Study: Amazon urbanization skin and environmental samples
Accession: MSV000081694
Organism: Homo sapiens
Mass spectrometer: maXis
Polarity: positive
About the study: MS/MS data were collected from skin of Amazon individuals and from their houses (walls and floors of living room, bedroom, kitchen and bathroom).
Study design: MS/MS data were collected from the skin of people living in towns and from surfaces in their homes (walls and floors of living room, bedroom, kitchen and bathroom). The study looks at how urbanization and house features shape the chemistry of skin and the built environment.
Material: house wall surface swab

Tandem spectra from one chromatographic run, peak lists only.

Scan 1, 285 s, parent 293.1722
93.068: 259; 105.071: 278; 123.041: 325; 123.079: 340; 183.099: 242; 217.163: 347; 241.196: 242; 275.201: 287; 277.215: 299; 293.173: 1000

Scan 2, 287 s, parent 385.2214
107.083: 1000; 117.093: 706; 143.067: 669; 161.091: 654; 205.123: 698; 211.132: 698; 291.193: 978; 313.191: 654; 349.236: 684; 369.265: 713

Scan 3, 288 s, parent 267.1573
91.054: 69; 121.104: 81; 159.084: 70; 186.112: 75; 203.113: 88; 231.141: 75; 233.152: 81; 245.120: 82; 249.145: 110; 267.156: 1000

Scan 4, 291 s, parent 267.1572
121.100: 167; 123.057: 108; 142.127: 107; 147.126: 124; 168.133: 107; 183.078: 101; 203.156: 119; 206.105: 103; 251.198: 108; 267.156: 1000

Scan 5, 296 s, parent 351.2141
127.076: 155; 133.083: 138; 179.110: 98; 195.119: 121; 196.130: 95; 289.221: 131; 334.200: 120; 335.285: 104; 349.201: 149; 351.214: 1000

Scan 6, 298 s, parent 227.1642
99.081: 344; 109.101: 509; 125.096: 404; 127.111: 574; 151.113: 400; 189.115: 448; 194.109: 330; 209.154: 883; 218.129: 426; 227.162: 1000

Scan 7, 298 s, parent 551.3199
149.096: 124; 184.070: 262; 217.158: 157; 267.163: 119; 321.208: 145; 335.182: 168; 548.286: 115; 549.313: 440; 549.373: 1000; 551.320: 482

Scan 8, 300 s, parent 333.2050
89.060: 320; 121.104: 356; 125.100: 291; 139.115: 353; 191.108: 295; 195.130: 332; 209.134: 324; 279.237: 340; 331.188: 336; 333.205: 1000

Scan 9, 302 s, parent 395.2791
99.044: 577; 107.087: 596; 125.094: 699; 143.105: 596; 151.111: 562; 155.104: 625; 295.230: 640; 377.269: 886; 378.275: 1000; 395.274: 581

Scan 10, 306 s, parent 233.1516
142.052: 147; 155.150: 209; 171.136: 241; 171.155: 181; 172.096: 337; 173.043: 147; 179.087: 156; 209.072: 145; 211.098: 138; 233.151: 1000

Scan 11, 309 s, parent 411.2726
107.089: 365; 184.072: 336; 195.122: 314; 199.137: 374; 227.128: 308; 269.175: 286; 375.245: 340; 393.264: 484; 409.249: 519; 411.272: 1000

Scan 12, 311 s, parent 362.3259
147.121: 185; 153.090: 174; 171.103: 258; 172.102: 210; 175.097: 172; 212.236: 760; 213.237: 202; 259.096: 236; 327.224: 206; 362.325: 1000

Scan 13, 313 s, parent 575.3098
157.086: 361; 213.113: 770; 227.128: 1000; 369.192: 443; 383.201: 455; 387.204: 480; 401.222: 911; 539.282: 379; 557.295: 475; 573.365: 352

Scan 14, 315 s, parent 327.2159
93.069: 423; 109.099: 502; 111.116: 488; 121.102: 676; 195.137: 502; 265.186: 549; 291.195: 718; 293.206: 817; 309.203: 451; 327.212: 1000

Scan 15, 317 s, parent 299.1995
95.086: 194; 125.059: 196; 133.063: 281; 145.101: 422; 257.241: 200; 279.192: 328; 279.233: 357; 284.174: 178; 297.203: 200; 299.202: 1000

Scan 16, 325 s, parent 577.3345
143.110: 174; 149.096: 168; 161.131: 265; 333.169: 180; 335.178: 203; 379.253: 203; 463.262: 169; 521.307: 181; 575.323: 592; 577.333: 1000

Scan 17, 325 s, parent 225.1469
99.044: 276; 100.083: 246; 123.077: 324; 127.111: 346; 145.113: 254; 147.045: 263; 185.060: 281; 189.123: 312; 207.142: 290; 225.145: 1000

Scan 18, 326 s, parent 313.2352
99.044: 294; 115.043: 274; 133.099: 412; 149.096: 266; 153.123: 274; 235.169: 288; 277.215: 551; 279.233: 373; 293.214: 427; 313.234: 1000

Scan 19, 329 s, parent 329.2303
99.044: 77; 125.092: 68; 141.090: 69; 156.117: 62; 189.055: 61; 189.127: 75; 212.126: 82; 277.221: 73; 293.212: 83; 329.229: 1000

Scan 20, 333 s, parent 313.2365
121.098: 318; 133.097: 327; 171.101: 338; 185.119: 338; 277.214: 619; 279.233: 527; 295.229: 450; 296.227: 264; 304.139: 358; 313.233: 1000

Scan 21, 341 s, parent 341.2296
93.078: 103; 142.123: 97; 155.132: 95; 168.110: 99; 175.076: 103; 189.109: 173; 299.166: 148; 314.146: 99; 331.066: 97; 341.229: 1000

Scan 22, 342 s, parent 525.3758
107.086: 904; 109.100: 642; 125.094: 652; 143.108: 1000; 209.155: 652; 211.168: 625; 471.348: 732; 489.356: 893; 491.365: 727; 523.365: 824

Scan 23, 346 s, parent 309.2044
109.065: 406; 139.110: 432; 153.111: 372; 193.152: 427; 241.109: 372; 273.180: 427; 291.196: 910; 293.212: 1000; 307.186: 423; 309.203: 539

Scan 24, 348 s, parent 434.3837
81.072: 83; 178.098: 79; 186.019: 90; 191.105: 79; 240.267: 604; 241.270: 79; 379.295: 106; 412.122: 102; 432.280: 95; 434.384: 1000

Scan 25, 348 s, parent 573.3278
157.086: 416; 171.099: 630; 213.111: 534; 227.127: 1000; 245.137: 426; 385.220: 407; 399.234: 494; 401.225: 450; 555.320: 882; 573.334: 773

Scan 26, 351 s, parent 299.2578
111.116: 526; 113.096: 639; 133.103: 541; 155.107: 907; 175.152: 531; 182.115: 567; 253.197: 660; 257.244: 881; 263.239: 1000; 299.255: 825

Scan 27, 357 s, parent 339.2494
109.102: 190; 111.081: 247; 123.119: 147; 137.133: 159; 209.049: 149; 268.124: 157; 279.200: 141; 322.238: 192; 337.238: 202; 339.251: 1000

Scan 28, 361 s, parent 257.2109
95.082: 542; 97.104: 673; 109.103: 512; 123.114: 756; 149.132: 613; 193.189: 542; 203.180: 768; 222.199: 833; 239.198: 1000; 257.208: 869

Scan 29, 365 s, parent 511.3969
101.062: 561; 127.110: 1000; 193.157: 627; 439.356: 531; 457.363: 853; 458.370: 561; 473.368: 664; 475.374: 764; 476.379: 687; 509.333: 542

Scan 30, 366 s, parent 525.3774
119.085: 514; 143.107: 505; 157.095: 561; 189.112: 593; 263.199: 491; 473.359: 654; 489.354: 706; 491.375: 654; 509.380: 612; 523.306: 1000

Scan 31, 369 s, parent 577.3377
227.126: 319; 265.181: 184; 275.125: 370; 277.187: 168; 337.203: 198; 361.198: 204; 480.361: 171; 575.344: 287; 575.388: 206; 577.337: 1000

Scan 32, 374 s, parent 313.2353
185.027: 72; 189.120: 74; 192.186: 70; 265.152: 69; 275.197: 77; 279.228: 164; 291.687: 71; 293.209: 126; 295.224: 89; 313.236: 1000

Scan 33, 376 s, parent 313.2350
123.121: 77; 135.118: 79; 223.113: 65; 237.219: 133; 243.204: 75; 261.219: 74; 279.228: 122; 283.173: 76; 295.227: 103; 313.234: 1000

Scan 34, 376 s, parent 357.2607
136.111: 109; 185.079: 93; 185.136: 84; 201.158: 100; 321.278: 100; 323.294: 83; 337.275: 155; 339.293: 143; 355.277: 134; 357.260: 1000

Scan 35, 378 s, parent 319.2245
106.086: 185; 151.120: 157; 181.053: 140; 205.126: 133; 237.098: 146; 246.118: 155; 266.131: 150; 300.203: 140; 303.225: 131; 319.225: 1000

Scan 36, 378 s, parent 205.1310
85.098: 247; 121.098: 247; 130.079: 331; 149.096: 392; 158.098: 416; 174.104: 380; 178.122: 253; 187.097: 313; 203.096: 337; 205.130: 1000

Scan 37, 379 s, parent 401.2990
89.068: 213; 155.103: 249; 200.079: 181; 276.205: 215; 294.256: 169; 299.162: 230; 399.211: 191; 399.250: 465; 399.307: 849; 401.293: 1000

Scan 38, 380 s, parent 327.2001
76.078: 466; 91.055: 459; 137.091: 432; 137.143: 466; 161.104: 466; 164.146: 527; 199.079: 487; 209.150: 500; 231.178: 527; 309.229: 1000

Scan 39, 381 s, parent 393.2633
130.163: 358; 183.123: 330; 195.122: 523; 211.063: 367; 241.236: 665; 245.233: 321; 351.183: 330; 391.258: 344; 391.325: 385; 393.263: 1000

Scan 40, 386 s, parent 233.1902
110.068: 184; 133.103: 152; 134.108: 130; 172.099: 855; 173.102: 423; 185.136: 186; 191.094: 123; 202.135: 314; 217.153: 126; 233.190: 1000

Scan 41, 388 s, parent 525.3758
127.073: 621; 127.114: 752; 153.090: 611; 155.104: 773; 172.095: 1000; 337.240: 692; 507.365: 879; 508.363: 677; 509.366: 838; 523.328: 682

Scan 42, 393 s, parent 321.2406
83.082: 141; 107.069: 136; 144.113: 143; 151.111: 145; 165.134: 149; 245.228: 141; 303.186: 205; 311.242: 156; 314.149: 171; 321.239: 1000

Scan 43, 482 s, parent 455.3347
89.062: 20; 111.082: 26; 196.123: 19; 311.299: 16; 399.360: 33; 435.317: 19; 437.338: 17; 452.299: 23; 453.334: 20; 455.335: 1000

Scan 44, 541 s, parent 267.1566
95.088: 45; 101.061: 36; 157.065: 37; 158.966: 36; 172.098: 115; 186.113: 155; 226.131: 39; 240.141: 43; 250.145: 78; 267.158: 1000

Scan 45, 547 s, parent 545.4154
99.046: 71; 101.074: 80; 117.095: 77; 123.042: 80; 153.052: 74; 267.160: 70; 313.255: 106; 323.113: 75; 543.385: 160; 545.417: 1000

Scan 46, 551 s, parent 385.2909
95.086: 99; 173.020: 80; 192.901: 118; 215.068: 101; 283.211: 111; 338.334: 82; 345.228: 74; 383.198: 120; 383.306: 77; 385.292: 1000

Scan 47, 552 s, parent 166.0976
82.025: 79; 87.040: 88; 87.059: 79; 107.058: 84; 108.089: 54; 124.087: 253; 125.085: 197; 126.882: 45; 148.084: 125; 166.099: 1000

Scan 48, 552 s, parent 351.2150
85.101: 105; 158.971: 108; 183.207: 93; 196.098: 112; 265.850: 93; 333.202: 102; 333.296: 151; 335.282: 156; 349.191: 499; 351.214: 1000

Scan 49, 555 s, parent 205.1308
119.048: 217; 130.087: 226; 141.096: 214; 144.103: 247; 162.102: 235; 163.126: 199; 164.085: 226; 178.117: 343; 189.115: 208; 205.131: 1000

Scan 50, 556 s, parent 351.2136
89.059: 112; 107.089: 85; 125.099: 102; 133.090: 86; 229.215: 85; 333.207: 89; 335.279: 159; 336.289: 135; 349.198: 405; 351.214: 1000

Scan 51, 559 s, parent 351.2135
89.058: 59; 167.084: 68; 177.092: 56; 195.126: 62; 282.154: 57; 308.160: 56; 315.194: 69; 335.277: 122; 349.193: 153; 351.215: 1000

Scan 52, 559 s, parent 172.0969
87.045: 1000; 108.089: 830; 145.070: 641; 154.097: 924; 155.108: 1000

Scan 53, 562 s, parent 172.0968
87.039: 460; 113.060: 516; 172.100: 1000

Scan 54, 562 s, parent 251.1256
138.108: 124; 170.111: 132; 189.120: 149; 192.082: 135; 192.108: 200; 217.088: 163; 224.097: 146; 233.112: 146; 249.105: 200; 251.127: 1000

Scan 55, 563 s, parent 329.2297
177.129: 154; 209.119: 235; 214.128: 157; 229.119: 190; 293.163: 184; 295.191: 184; 313.192: 193; 327.217: 256; 327.243: 181; 329.229: 1000

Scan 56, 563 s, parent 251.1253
87.061: 209; 123.115: 272; 130.089: 209; 133.074: 240; 148.086: 256; 163.122: 268; 205.042: 213; 215.144: 256; 217.091: 209; 251.126: 1000

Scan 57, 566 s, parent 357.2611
121.102: 15; 133.085: 13; 190.907: 15; 203.088: 15; 253.163: 15; 281.344: 16; 338.339: 22; 341.195: 15; 355.283: 239; 357.262: 1000

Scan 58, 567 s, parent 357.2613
123.119: 15; 223.205: 15; 237.138: 16; 316.144: 15; 321.319: 15; 338.350: 16; 354.019: 15; 355.239: 35; 355.282: 168; 357.262: 1000

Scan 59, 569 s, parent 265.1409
115.071: 78; 165.121: 108; 189.077: 138; 205.127: 91; 207.126: 114; 224.094: 89; 248.174: 87; 249.149: 121; 251.155: 81; 265.142: 1000

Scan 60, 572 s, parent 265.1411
125.057: 85; 165.057: 119; 183.105: 110; 193.078: 97; 207.097: 86; 207.128: 133; 210.095: 103; 222.125: 119; 249.148: 277; 265.140: 1000

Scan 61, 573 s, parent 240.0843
85.067: 171; 153.040: 189; 158.078: 134; 159.085: 166; 172.098: 676; 198.071: 192; 200.102: 166; 223.125: 158; 238.174: 150; 240.081: 1000

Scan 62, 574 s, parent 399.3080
83.085: 34; 167.050: 26; 172.096: 30; 190.117: 26; 199.079: 37; 227.185: 30; 331.135: 27; 334.221: 37; 380.314: 28; 399.308: 1000

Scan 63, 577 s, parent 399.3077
95.088: 36; 245.087: 37; 254.101: 36; 311.306: 39; 319.042: 36; 339.109: 38; 397.119: 36; 397.214: 48; 397.294: 82; 399.309: 1000

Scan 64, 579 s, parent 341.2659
162.103: 104; 202.132: 78; 225.023: 81; 249.140: 81; 254.135: 77; 301.208: 82; 305.218: 77; 323.239: 82; 339.249: 137; 341.266: 1000

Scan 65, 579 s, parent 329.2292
125.057: 194; 133.972: 173; 211.165: 188; 212.148: 191; 259.158: 173; 286.132: 211; 311.223: 182; 327.211: 295; 327.240: 159; 329.230: 1000

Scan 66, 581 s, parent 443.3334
113.134: 80; 172.096: 73; 199.068: 58; 225.110: 62; 234.080: 73; 261.142: 67; 399.246: 53; 441.177: 153; 441.311: 104; 443.334: 1000

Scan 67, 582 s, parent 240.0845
83.049: 325; 87.043: 298; 140.076: 288; 141.089: 288; 158.084: 518; 172.096: 827; 173.104: 288; 221.146: 283; 223.107: 403; 240.086: 1000

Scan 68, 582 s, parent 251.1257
82.946: 137; 101.094: 140; 161.087: 123; 169.128: 131; 172.094: 127; 173.096: 121; 189.129: 135; 192.107: 137; 209.099: 121; 251.126: 1000

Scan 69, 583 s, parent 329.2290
95.086: 141; 147.040: 118; 186.983: 120; 191.055: 118; 209.116: 208; 238.143: 129; 283.181: 122; 295.194: 205; 327.214: 122; 329.229: 1000

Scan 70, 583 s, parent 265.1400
101.062: 140; 165.116: 140; 177.129: 136; 188.113: 136; 205.102: 155; 206.157: 121; 220.150: 123; 231.073: 138; 249.147: 199; 265.139: 1000

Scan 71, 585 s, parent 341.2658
188.110: 130; 208.137: 138; 221.095: 167; 226.951: 159; 272.160: 151; 273.099: 194; 299.164: 191; 339.116: 127; 339.365: 127; 341.266: 1000

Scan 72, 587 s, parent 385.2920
109.067: 33; 186.120: 39; 197.141: 37; 315.191: 41; 338.359: 48; 344.228: 56; 383.221: 87; 383.276: 184; 383.311: 64; 385.294: 1000

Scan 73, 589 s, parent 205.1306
87.044: 466; 101.060: 381; 130.091: 224; 137.110: 198; 144.102: 205; 148.086: 243; 165.107: 280; 187.097: 265; 189.112: 220; 205.132: 1000

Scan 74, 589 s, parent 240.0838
87.046: 229; 157.077: 172; 158.083: 333; 164.108: 179; 172.097: 1000; 186.219: 197; 194.096: 186; 200.116: 204; 203.156: 229; 240.083: 979

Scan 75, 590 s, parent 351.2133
109.078: 83; 133.085: 78; 191.077: 86; 217.087: 82; 232.071: 80; 309.169: 108; 335.188: 76; 335.273: 113; 349.201: 416; 351.214: 1000

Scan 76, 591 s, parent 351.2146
133.085: 75; 205.133: 80; 217.081: 100; 266.188: 78; 268.069: 85; 286.065: 91; 333.209: 118; 335.281: 204; 349.201: 392; 351.216: 1000

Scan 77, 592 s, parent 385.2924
90.975: 83; 223.166: 79; 251.079: 77; 254.068: 84; 283.984: 69; 293.146: 74; 382.831: 80; 383.310: 142; 383.356: 85; 385.294: 1000

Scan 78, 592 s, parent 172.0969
86.058: 544; 87.045: 526; 112.073: 658; 114.090: 219; 145.137: 482; 170.085: 465; 172.099: 1000

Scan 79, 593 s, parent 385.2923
109.071: 61; 168.105: 74; 217.079: 64; 301.203: 67; 324.179: 63; 338.399: 59; 341.176: 58; 383.278: 113; 383.441: 94; 385.292: 1000

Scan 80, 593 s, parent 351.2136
89.060: 115; 158.964: 92; 172.103: 94; 180.965: 94; 196.067: 93; 266.188: 94; 333.199: 138; 335.276: 213; 349.199: 256; 351.214: 1000

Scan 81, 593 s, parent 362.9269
90.974: 569; 131.163: 431; 158.967: 1000; 164.083: 431; 204.109: 406; 226.948: 981; 236.119: 337; 305.142: 419; 347.181: 400; 361.162: 475

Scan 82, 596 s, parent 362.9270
90.976: 442; 125.075: 155; 151.099: 186; 158.964: 258; 179.105: 135; 223.054: 161; 226.950: 1000; 264.184: 121; 293.170: 117; 323.064: 144

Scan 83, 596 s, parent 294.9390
90.976: 682; 128.112: 188; 153.091: 167; 158.963: 1000; 169.115: 182; 213.107: 204; 222.105: 228; 225.128: 213; 226.951: 951; 293.177: 194

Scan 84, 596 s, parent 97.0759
96.046: 165; 97.076: 1000; 97.126: 46; 97.158: 56

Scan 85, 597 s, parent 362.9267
88.087: 146; 90.979: 400; 123.088: 105; 158.964: 505; 226.953: 1000; 345.169: 107; 345.309: 105; 361.149: 171; 361.196: 231; 361.249: 109

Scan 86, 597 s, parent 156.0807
97.066: 94; 111.095: 80; 125.072: 85; 139.115: 104; 156.082: 1000

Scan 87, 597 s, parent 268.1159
100.077: 249; 101.054: 244; 105.068: 235; 109.105: 344; 130.091: 285; 166.119: 267; 172.096: 443; 185.063: 262; 186.113: 670; 268.115: 1000

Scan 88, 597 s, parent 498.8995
158.968: 776; 164.152: 537; 172.094: 769; 226.954: 1000; 239.138: 537; 253.131: 687; 267.155: 604; 298.178: 567; 496.267: 694; 497.241: 687

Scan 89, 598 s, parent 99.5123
74.936: 82; 77.999: 54; 78.998: 154; 87.003: 209; 88.004: 361; 89.002: 165; 91.007: 68; 97.009: 1000; 97.030: 131; 98.006: 145

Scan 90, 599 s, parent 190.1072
103.962: 479; 121.974: 458; 130.084: 532; 147.954: 883; 149.952: 372; 172.957: 356; 178.061: 394; 179.065: 378; 187.127: 356; 190.105: 1000

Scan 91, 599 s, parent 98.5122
77.003: 46; 77.999: 156; 86.916: 45; 87.004: 1000; 88.004: 198; 88.024: 52; 90.007: 44; 95.011: 40; 96.008: 401; 97.009: 142

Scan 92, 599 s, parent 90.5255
77.999: 293; 78.998: 147; 79.018: 957; 81.935: 74; 82.995: 115; 84.999: 82; 87.003: 1000; 88.004: 557; 88.023: 579; 89.003: 219

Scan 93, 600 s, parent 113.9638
85.993: 22; 90.946: 142; 90.999: 49; 93.000: 31; 95.049: 31; 100.944: 38; 102.013: 35; 104.143: 24; 106.022: 40; 113.963: 1000

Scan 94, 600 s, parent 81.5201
79.017: 1000; 79.106: 74; 80.014: 163

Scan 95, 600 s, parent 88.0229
77.001: 222; 78.000: 190; 81.998: 193; 85.008: 196; 86.007: 1000; 88.022: 68
